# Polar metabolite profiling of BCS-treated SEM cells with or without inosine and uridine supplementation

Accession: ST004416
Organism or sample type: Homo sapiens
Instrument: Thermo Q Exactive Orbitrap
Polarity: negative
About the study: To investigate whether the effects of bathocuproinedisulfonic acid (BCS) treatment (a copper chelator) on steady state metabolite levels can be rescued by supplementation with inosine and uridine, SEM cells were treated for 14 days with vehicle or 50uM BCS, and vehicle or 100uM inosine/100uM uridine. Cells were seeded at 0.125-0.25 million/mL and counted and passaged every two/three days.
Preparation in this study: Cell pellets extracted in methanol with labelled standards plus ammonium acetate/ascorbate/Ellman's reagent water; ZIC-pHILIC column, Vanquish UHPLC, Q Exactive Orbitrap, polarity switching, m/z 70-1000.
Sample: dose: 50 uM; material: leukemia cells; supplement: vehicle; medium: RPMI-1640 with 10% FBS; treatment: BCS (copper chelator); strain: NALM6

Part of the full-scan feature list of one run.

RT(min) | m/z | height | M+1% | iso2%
5.57 | 199.991 | 4.6e5 | - | -
5.57 | 276.016 | 3.7e5 | - | -
5.59 | 83.014 | 1.8e6 | - | -
5.59 | 174.013 | 9.3e5 | - | -
5.59 | 735.175 | 5.4e5 | - | -
5.59 | 89.026 | 3.7e5 | - | -
5.61 | 395.015 | 1.8e6 | - | -
5.61 | 152.986 | 1.4e6 | - | -
5.61 | 71.014 | 1.3e6 | - | -
5.61 | 108.004 | 7.4e5 | - | -
5.61 | 234.034 | 7.2e5 | - | -
5.61 | 258.008 | 6.5e5 | - | -
5.61 | 395.029 | 5.6e5 | - | -
5.61 | 229.016 | 5.2e5 | - | -
5.63 | 100.012 | 6.9e5 | - | -
5.63 | 129.023 | 5.3e5 | - | -
5.65 | 347.026 | 1.6e6 | - | -
5.65 | 394.915 | 1.4e6 | - | -
5.65 | 169.989 | 6.3e5 | - | -
5.65 | 309.993 | 4.6e5 | - | -
5.66 | 209.031 | 4.3e5 | - | -
5.68 | 395.941 | 1.2e6 | - | -
5.68 | 288.041 | 8.3e5 | - | -
5.68 | 641.945 | 6.1e5 | - | -
5.68 | 164.019 | 5.9e5 | - | -
5.68 | 245.015 | 5.8e5 | - | -
5.70 | 226.009 | 9.5e5 | - | -
5.70 | 226.997 | 8.8e5 | - | -
5.70 | 110.026 | 5.5e5 | - | -
5.72 | 154.016 | 1.8e6 | - | -
5.72 | 383.047 | 6.7e5 | - | -
5.72 | 261.990 | 4.8e5 | - | -
5.72 | 142.016 | 4.7e5 | - | -
5.74 | 408.047 | 1.0e6 | - | -
5.74 | 394.885 | 5.6e5 | - | -
5.74 | 293.175 | 4.7e5 | - | -
5.74 | 168.047 | 4.1e5 | - | -
5.76 | 152.986 | 1.3e6 | - | -
5.76 | 263.041 | 8.2e5 | - | -
5.76 | 137.106 | 3.2e5 | - | -
5.76 | 306.841 | 3.0e5 | - | -
5.78 | 307.004 | 8.2e5 | - | -
5.78 | 425.003 | 7.3e5 | - | -
5.78 | 98.994 | 4.8e5 | - | -
5.78 | 226.018 | 3.2e5 | - | -
5.78 | 140.991 | 3.0e5 | - | -
5.80 | 828.897 | 5.2e5 | - | -
5.80 | 88.218 | 4.0e5 | - | -
5.80 | 112.005 | 3.1e5 | - | -
5.82 | 124.989 | 4.6e5 | - | -
5.82 | 353.974 | 4.5e5 | - | -
5.84 | 277.990 | 7.7e5 | - | -
5.84 | 307.000 | 6.5e5 | - | -
5.84 | 122.989 | 3.9e5 | - | -
5.84 | 395.059 | 3.6e5 | - | -
5.86 | 790.864 | 1.1e6 | - | -
5.86 | 189.993 | 3.1e5 | - | -
5.88 | 813.925 | 1.4e6 | - | -
5.88 | 154.964 | 1.2e6 | - | -
5.88 | 152.986 | 1.2e6 | - | -
5.88 | 395.045 | 6.0e5 | - | -
5.88 | 191.040 | 3.1e5 | - | -
5.89 | 407.028 | 4.6e5 | - | -
5.91 | 605.002 | 4.8e5 | - | -
5.91 | 277.944 | 4.4e5 | - | -
5.91 | 156.002 | 3.7e5 | - | -
5.95 | 122.087 | 7.6e5 | - | -
5.95 | 106.997 | 6.1e5 | - | -
5.95 | 641.945 | 3.4e5 | - | -
5.97 | 108.004 | 3.2e5 | - | -
5.99 | 834.904 | 6.7e5 | - | -
5.99 | 759.973 | 3.9e5 | - | -
5.99 | 141.018 | 3.8e5 | - | -
5.99 | 378.970 | 3.7e5 | - | -
5.99 | 99.242 | 2.0e5 | - | -
6.03 | 152.986 | 9.9e5 | - | -
6.03 | 407.028 | 3.3e5 | - | -
6.03 | 108.004 | 2.6e5 | - | -
6.03 | 76.748 | 1.5e5 | - | -
6.05 | 428.932 | 4.4e5 | - | -
6.05 | 399.960 | 3.6e5 | - | -
6.05 | 88.218 | 2.0e5 | - | -
6.07 | 120.071 | 7.5e5 | - | -
6.09 | 302.052 | 2.5e5 | - | -
6.09 | 835.910 | 2.2e5 | - | -
6.11 | 201.026 | 5.4e5 | - | -
6.11 | 417.951 | 2.8e5 | - | -
6.11 | 197.978 | 1.9e5 | - | -
6.13 | 261.042 | 5.2e5 | - | -
6.13 | 719.037 | 3.0e5 | - | -
6.13 | 394.885 | 2.2e5 | - | -
6.14 | 247.027 | 8.4e5 | - | -
6.14 | 187.099 | 7.3e5 | - | -
6.14 | 363.997 | 4.3e5 | - | -
6.14 | 121.031 | 3.9e5 | - | -
6.14 | 159.015 | 1.5e5 | - | -
6.16 | 254.016 | 1.2e6 | - | -
6.16 | 159.012 | 1.1e6 | - | -
6.16 | 274.025 | 7.5e5 | - | -
6.16 | 173.027 | 6.9e5 | - | -
